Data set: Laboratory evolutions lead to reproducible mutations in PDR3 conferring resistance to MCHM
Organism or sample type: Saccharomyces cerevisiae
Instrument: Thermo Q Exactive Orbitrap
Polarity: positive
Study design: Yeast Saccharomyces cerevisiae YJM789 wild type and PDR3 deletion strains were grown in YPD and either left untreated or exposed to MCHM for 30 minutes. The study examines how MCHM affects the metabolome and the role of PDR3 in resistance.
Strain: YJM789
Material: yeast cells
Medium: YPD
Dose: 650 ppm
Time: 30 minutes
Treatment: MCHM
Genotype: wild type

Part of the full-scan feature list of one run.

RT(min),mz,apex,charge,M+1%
1.04,91.505,3.5e5,-,-
1.04,198.027,2.7e5,-,-
1.04,174.113,2.6e5,-,-
1.04,258.145,2.1e5,-,-
1.04,252.007,1.9e5,-,-
1.04,174.957,1.8e5,-,-
1.04,207.018,1.7e5,-,-
1.05,245.077,7.2e5,-,-
1.05,455.214,6.5e5,1,28
1.05,289.041,1.8e5,-,-
1.05,185.989,1.3e5,-,-
1.05,428.178,1.2e5,-,-
1.05,320.288,1.2e5,-,-
1.07,191.151,5.2e5,-,-
1.07,74.072,4.1e5,-,-
1.07,118.073,3.6e5,-,-
1.07,215.984,2.4e5,-,-
1.07,329.146,2.4e5,-,-
1.07,319.259,2.3e5,-,-
1.07,498.327,1.1e5,-,-
1.07,245.113,1.0e5,-,-
1.07,275.258,9.9e4,-,-
1.07,143.959,9.3e4,-,-
1.08,132.532,2.2e6,-,-
1.08,355.162,1.2e6,1,19
1.08,186.981,8.5e5,-,-
1.08,406.172,6.4e5,-,-
1.08,209.059,4.7e5,-,-
1.08,328.150,3.1e5,-,-
1.08,730.538,3.1e5,1,48
1.08,228.008,3.0e5,-,-
1.08,192.033,2.9e5,-,-
1.08,141.984,2.4e5,-,-
1.08,133.061,2.0e5,-,-
1.08,263.088,2.0e5,-,-
1.08,288.119,1.9e5,-,-
1.08,532.291,1.6e5,-,-
1.08,360.290,1.6e5,-,-
1.08,218.979,1.4e5,-,-
1.08,82.049,1.2e5,-,-
1.08,270.316,1.1e5,-,-
1.09,182.082,7.9e5,-,-
1.09,90.508,6.7e5,-,-
1.09,318.301,6.0e5,-,-
1.09,176.067,4.1e5,-,-
1.09,237.087,3.0e5,-,-
1.09,319.114,3.0e5,-,-
1.09,77.039,2.8e5,-,-
1.09,133.530,2.8e5,-,-
1.09,550.251,2.7e5,-,-
1.09,217.980,1.4e5,-,-
1.09,570.457,1.3e5,-,-
1.09,208.016,1.1e5,-,-
1.11,263.139,2.1e6,1,15
1.11,93.071,1.1e6,-,-
1.11,254.077,1.1e6,-,-
1.11,103.055,1.0e6,-,-
1.11,377.145,9.7e5,1,16
1.11,144.081,8.7e5,-,-
1.11,179.118,7.8e5,-,-
1.11,162.092,6.0e5,-,-
1.11,91.055,5.2e5,-,-
1.11,113.017,4.6e5,-,-
1.11,299.161,3.7e5,-,-
1.11,407.239,3.1e5,-,-
1.11,552.296,2.8e5,-,-
1.11,89.507,2.4e5,-,-
1.11,184.083,1.9e5,-,-
1.11,743.208,1.8e5,-,-
1.11,414.198,1.7e5,-,-
1.11,330.130,1.6e5,-,-
1.11,318.280,1.5e5,-,-
1.11,326.378,1.5e5,-,-
1.11,140.986,1.4e5,-,-
1.11,313.234,1.3e5,-,-
1.11,365.157,1.2e5,-,-
1.11,393.210,1.2e5,-,-
1.11,188.979,1.1e5,-,-
1.11,182.023,1.0e5,-,-
1.11,244.177,7.9e4,-,-
1.12,184.986,1.8e6,-,-
1.12,226.012,6.7e5,-,-
1.12,57.046,4.8e5,-,-
1.12,183.092,3.1e5,-,-
1.12,399.127,2.0e5,-,-
1.12,115.124,1.7e5,-,-
1.12,275.110,1.0e5,-,-
1.13,298.115,1.0e6,-,-
1.13,139.988,6.5e5,-,-
1.13,112.021,5.8e5,-,-
1.13,91.006,5.7e5,-,-
1.13,148.061,5.0e5,-,-
1.13,152.057,4.9e5,-,-
1.13,176.129,3.6e5,-,-
1.13,230.114,3.5e5,-,-
1.13,120.026,3.2e5,-,-
1.13,223.989,3.2e5,-,-
1.13,175.955,2.1e5,-,-
1.13,356.145,2.0e5,-,-
1.13,300.290,1.6e5,-,-
1.13,344.316,1.6e5,-,-
1.13,183.010,1.4e5,-,-
1.13,172.976,1.3e5,-,-
1.13,272.259,1.3e5,-,-
1.13,107.967,1.2e5,-,-
1.13,411.260,1.1e5,-,-
1.13,146.173,8.0e4,-,-
1.15,393.223,8.9e5,-,-
1.15,100.012,6.9e5,-,-
1.15,216.982,4.0e5,-,-
1.15,230.077,3.6e5,-,-
1.15,132.033,3.2e5,-,-
1.15,181.015,2.8e5,-,-
1.15,64.018,1.9e5,-,-
1.15,302.306,1.8e5,-,-
1.15,323.091,1.8e5,-,-
1.15,133.033,1.8e5,-,-
1.15,65.014,1.4e5,-,-
1.15,140.996,1.2e5,-,-
1.15,375.345,1.2e5,-,-
1.15,205.082,9.9e4,-,-
1.15,711.392,9.2e4,-,-
1.16,132.035,4.9e5,-,-
1.16,202.083,2.4e5,-,-
1.16,469.205,2.4e5,-,-
1.16,414.162,2.1e5,-,-
1.16,114.017,1.2e5,-,-
1.17,264.108,1.2e6,-,-
1.17,285.083,6.2e5,-,-
1.17,90.508,5.5e5,-,-
1.17,277.085,4.2e5,-,-
1.17,153.041,3.8e5,-,-
1.17,280.091,3.7e5,-,-
1.17,110.522,3.1e5,-,-
1.17,336.067,2.7e5,-,-
1.17,527.247,2.1e5,-,-
1.17,148.043,1.3e5,-,-
1.19,314.085,9.4e5,1,11
1.19,244.093,8.8e5,-,-
1.19,425.192,3.7e5,-,-
1.19,256.082,3.3e5,-,-
1.19,359.156,3.1e5,-,-
1.19,238.071,2.1e5,-,-
1.19,115.051,1.0e5,-,-
1.19,165.983,9.5e4,-,-
1.20,175.087,1.3e6,1,9
1.20,391.208,9.1e5,-,-
1.20,379.208,5.0e5,-,-
1.20,346.234,2.6e5,-,-
1.20,302.196,2.3e5,-,-
1.20,316.114,2.2e5,-,-
1.20,182.191,1.3e5,-,-
1.20,131.155,1.1e5,-,-
1.21,201.984,2.4e5,-,-
1.21,222.097,1.6e5,-,-
1.21,445.193,1.3e5,-,-
1.21,314.342,1.2e5,-,-
1.21,111.092,1.2e5,-,-
1.21,388.394,1.1e5,-,-
1.21,146.081,1.1e5,-,-
1.23,384.115,1.9e6,-,-
1.23,138.055,8.3e5,-,-
1.23,91.006,5.6e5,-,-
1.23,456.209,3.9e5,-,-
1.23,227.010,3.4e5,-,-
1.23,90.056,3.2e5,-,-
1.23,138.078,2.4e5,-,-
1.23,357.240,1.9e5,-,-
1.23,139.123,1.7e5,-,-
1.23,277.105,1.6e5,-,-
1.23,199.108,1.5e5,-,-
1.23,146.093,1.2e5,-,-
1.23,124.040,1.1e5,-,-
1.23,158.097,9.6e4,-,-
1.23,228.232,9.4e4,-,-
1.23,132.045,9.3e4,-,-
1.23,193.134,9.1e4,-,-
1.23,132.003,7.7e4,-,-
1.24,263.139,1.2e6,-,-
1.24,182.081,8.7e5,-,-
1.24,280.174,1.1e5,-,-
1.24,150.128,1.1e5,-,-
1.24,146.154,1.0e5,-,-
1.24,158.060,9.3e4,-,-
1.24,57.071,8.0e4,-,-
1.25,118.066,1.9e6,-,-
1.25,185.984,1.7e6,1,6
1.25,93.071,9.4e5,-,-
1.25,144.081,7.7e5,-,-
1.25,377.192,7.5e5,-,-
1.25,103.055,7.4e5,-,-
1.25,340.261,5.9e5,-,-
1.25,216.098,5.6e5,-,-
1.25,179.118,4.8e5,-,-
1.25,494.324,4.4e5,1,36
1.25,74.072,4.2e5,-,-
1.25,162.092,4.1e5,-,-
1.25,216.143,4.1e5,-,-
1.25,91.055,4.0e5,-,-
1.25,150.078,3.4e5,-,-
